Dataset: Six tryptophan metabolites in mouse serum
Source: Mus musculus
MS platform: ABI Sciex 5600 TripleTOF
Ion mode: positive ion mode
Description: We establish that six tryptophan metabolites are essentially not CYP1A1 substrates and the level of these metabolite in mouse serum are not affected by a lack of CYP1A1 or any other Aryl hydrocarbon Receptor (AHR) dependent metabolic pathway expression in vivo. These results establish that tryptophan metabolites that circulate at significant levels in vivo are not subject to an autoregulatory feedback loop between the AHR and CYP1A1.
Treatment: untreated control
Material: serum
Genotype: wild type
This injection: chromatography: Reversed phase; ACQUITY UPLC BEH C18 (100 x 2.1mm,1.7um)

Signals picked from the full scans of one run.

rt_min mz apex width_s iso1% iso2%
14.93 901.518 3.3e3 21 - -
14.93 839.538 3.1e3 48 - -
14.93 797.575 3.0e3 40 - -
14.93 922.549 2.6e3 29 - -
14.93 876.514 2.2e3 19 - -
14.97 812.501 4.2e3 40 - -
14.97 845.529 3.4e3 14 - -
14.97 526.371 2.8e3 26 - -
14.97 406.746 2.6e3 31 - -
14.97 692.445 2.5e3 31 - -
14.97 821.579 2.4e3 29 - -
15.01 788.022 4.0e3 57 - -
15.01 858.570 3.5e3 24 - -
15.01 386.777 3.0e3 12 - -
15.01 915.562 1.8e3 29 - -
15.01 806.503 1.7e3 19 - -
15.05 408.745 3.9e3 38 - -
15.05 938.546 2.8e3 29 - -
15.05 391.271 2.4e3 19 - -
15.05 724.427 2.1e3 17 - -
15.05 284.288 2.0e3 19 - -
15.09 877.515 4.2e3 21 - -
15.09 936.533 2.9e3 17 - -
15.13 912.538 3.1e3 31 - -
15.13 755.442 2.6e3 29 - -
15.13 842.523 2.3e3 26 - -
15.13 811.518 2.0e3 26 - -
15.17 706.455 3.7e3 31 - -
15.17 747.444 3.5e3 19 - -
15.17 694.420 3.2e3 21 - -
15.17 854.580 3.1e3 17 - -
15.17 399.767 3.1e3 14 - -
15.17 702.421 3.0e3 10 - -
15.17 124.964 1.6e3 48 - -
15.17 624.376 1.5e3 14 - -
15.21 894.584 4.3e3 59 - -
15.21 652.424 3.5e3 17 - -
15.21 680.418 3.2e3 24 - -
15.21 718.419 2.5e3 24 - -
15.21 418.767 2.2e3 14 - -
15.21 407.251 2.1e3 21 - -
15.25 897.556 3.7e3 10 - -
15.25 884.513 3.7e3 33 - -
15.25 871.543 3.7e3 21 - -
15.25 690.414 2.3e3 17 - -
15.25 820.513 2.1e3 14 - -
15.25 305.243 1.8e3 40 - -
15.25 126.960 1.6e3 45 - -
15.25 667.427 1.5e3 12 - -
15.29 905.555 4.2e3 14 - -
15.29 889.549 3.7e3 31 - -
15.29 796.581 3.6e3 26 - -
15.29 920.545 3.2e3 38 - -
15.29 858.580 2.9e3 24 - -
15.29 789.508 2.7e3 26 - -
15.33 820.578 4.2e3 24 - -
15.33 662.438 4.0e3 24 - -
15.33 860.509 3.7e3 24 - -
15.33 926.528 3.4e3 17 - -
15.33 935.510 3.3e3 14 - -
15.33 881.544 3.0e3 45 - -
15.33 609.461 2.8e3 26 - -
15.37 768.581 3.9e3 12 - -
15.37 928.551 3.9e3 17 - -
15.37 837.597 3.8e3 24 - -
15.37 736.565 2.7e3 17 - -
15.37 778.547 2.6e3 21 - -
15.37 931.568 2.1e3 17 - -
15.37 911.535 1.9e3 21 - -
15.37 938.552 1.7e3 29 - -
15.37 83.997 1.5e3 64 - -
15.40 744.470 4.0e3 29 - -
15.40 690.427 3.9e3 19 - -
15.40 711.528 2.9e3 21 - -
15.40 336.277 2.7e3 29 - -
15.40 672.409 2.6e3 31 - -
15.40 458.344 2.5e3 12 - -
15.40 654.411 2.4e3 10 - -
15.40 695.421 1.7e3 26 - -
15.44 934.516 3.7e3 7 - -
15.44 621.390 3.2e3 29 - -
15.44 899.573 3.2e3 19 - -
15.44 662.418 3.1e3 31 - -
15.44 802.582 2.9e3 14 - -
15.44 686.434 2.9e3 19 - -
15.44 873.571 2.3e3 21 - -
15.44 885.523 2.2e3 26 - -
15.44 881.570 2.2e3 38 - -
15.44 850.511 2.1e3 31 - -
15.48 849.544 3.6e3 24 - -
15.48 247.240 3.0e3 14 - -
15.48 778.038 3.0e3 62 - -
15.48 908.560 2.7e3 26 - -
15.48 766.437 2.4e3 52 - -
15.48 406.746 2.0e3 12 - -
15.52 775.560 3.9e3 36 - -
15.52 876.512 3.6e3 19 - -
15.52 860.523 3.0e3 12 - -
15.52 682.465 1.6e3 29 - -
15.56 773.579 3.7e3 26 - -
15.56 963.553 3.6e3 43 50 -
15.56 794.516 3.3e3 40 - -
15.56 816.532 2.9e3 19 - -
15.56 724.428 2.2e3 36 - -
15.56 822.464 1.7e3 12 - -
15.60 423.247 3.4e3 33 - -
15.60 932.569 3.3e3 21 - -
15.60 887.539 3.2e3 7 - -
15.60 399.766 2.6e3 19 - -
15.64 651.437 4.3e3 17 - -
15.64 430.370 4.2e3 36 - -
15.64 634.403 4.2e3 29 - -
15.64 792.549 4.2e3 29 - -
15.64 735.560 3.8e3 24 - -
15.64 680.428 3.5e3 26 - -
15.64 924.570 3.1e3 21 - -
15.64 852.586 3.1e3 24 - -
15.68 914.555 3.4e3 19 - -
15.68 815.555 2.9e3 17 - -
15.68 799.564 2.9e3 10 - -
15.68 820.527 2.7e3 26 - -
15.68 401.338 2.0e3 17 - -
15.68 621.297 1.7e3 19 - -
15.72 905.549 4.3e3 26 - -
15.72 780.055 3.6e3 17 - -
15.72 853.521 3.1e3 14 - -
15.72 740.507 2.6e3 29 - -
15.72 425.248 2.4e3 17 - -
15.72 742.453 2.1e3 17 - -
15.72 837.611 2.0e3 19 - -
15.72 757.513 1.8e3 19 - -
15.72 880.521 1.6e3 12 - -
15.76 778.532 3.9e3 24 - -
15.76 796.526 3.3e3 12 - -
15.76 825.568 3.3e3 24 - -
15.76 849.569 3.1e3 36 - -
15.76 717.441 2.7e3 31 - -
15.80 380.335 3.8e3 10 - -
15.80 363.307 3.1e3 14 - -
15.80 800.033 3.1e3 17 - -
15.80 840.568 3.0e3 12 - -
15.80 390.768 2.3e3 14 - -
15.80 391.272 2.1e3 21 - -
15.80 708.426 2.1e3 12 - -
15.80 757.610 2.1e3 31 - -
15.84 408.744 4.3e3 21 - -
15.84 763.582 4.2e3 14 - -
15.84 791.554 3.6e3 33 - -
15.84 609.393 3.5e3 24 - -
15.84 385.289 2.9e3 10 - -
15.84 787.032 2.9e3 19 - -
15.84 769.548 2.8e3 14 - -
15.84 810.520 2.3e3 14 - -
15.84 122.095 2.1e3 195 - -
15.84 504.338 2.1e3 17 - -
15.84 690.434 1.7e3 10 - -
15.84 305.246 1.5e3 21 - -
15.84 83.997 1.4e3 214 - -
15.84 732.485 1.4e3 24 - -
15.88 772.578 4.3e3 24 - -
15.88 626.392 3.0e3 29 - -
15.88 771.557 2.8e3 21 - -
15.88 787.520 2.8e3 29 - -
15.92 746.464 3.7e3 14 - -
15.92 680.408 3.5e3 17 - -
15.92 747.457 3.0e3 62 - -
15.92 681.419 2.8e3 12 - -
15.96 624.380 2.9e3 12 - -
15.96 310.308 2.4e3 21 - -
16.00 291.646 4.2e3 10 - -
16.00 660.436 2.7e3 12 - -
16.00 653.429 1.9e3 19 - -
16.04 789.545 3.7e3 12 - -
16.04 854.527 3.2e3 19 - -
16.04 777.536 3.2e3 36 - -
16.04 917.586 2.7e3 10 - -
16.04 626.294 2.6e3 10 - -
16.04 790.474 1.8e3 48 - -
16.08 479.330 4.2e3 50 - -
16.08 757.160 3.5e3 14 - -
16.08 963.555 2.9e3 24 - -
16.08 283.259 2.5e3 19 - -
16.08 838.557 2.3e3 31 - -
16.08 594.368 1.8e3 33 - -
16.08 811.028 1.7e3 14 60 -
16.08 420.251 1.7e3 21 - -
16.08 339.158 1.3e3 17 - -
16.12 634.397 4.1e3 24 - -
16.12 720.449 3.6e3 12 - -
16.12 650.469 3.5e3 21 - -
16.12 802.592 1.8e3 36 - -
16.16 734.448 3.6e3 48 - -
16.16 770.553 2.9e3 24 - -
16.16 802.540 2.6e3 24 - -
16.16 833.559 2.5e3 33 - -
16.16 781.076 1.5e3 21 - -
16.16 143.957 9.9e2 21 - -
16.20 891.565 3.5e3 12 - -
16.20 799.519 3.4e3 19 - -
16.20 793.555 3.1e3 17 - -
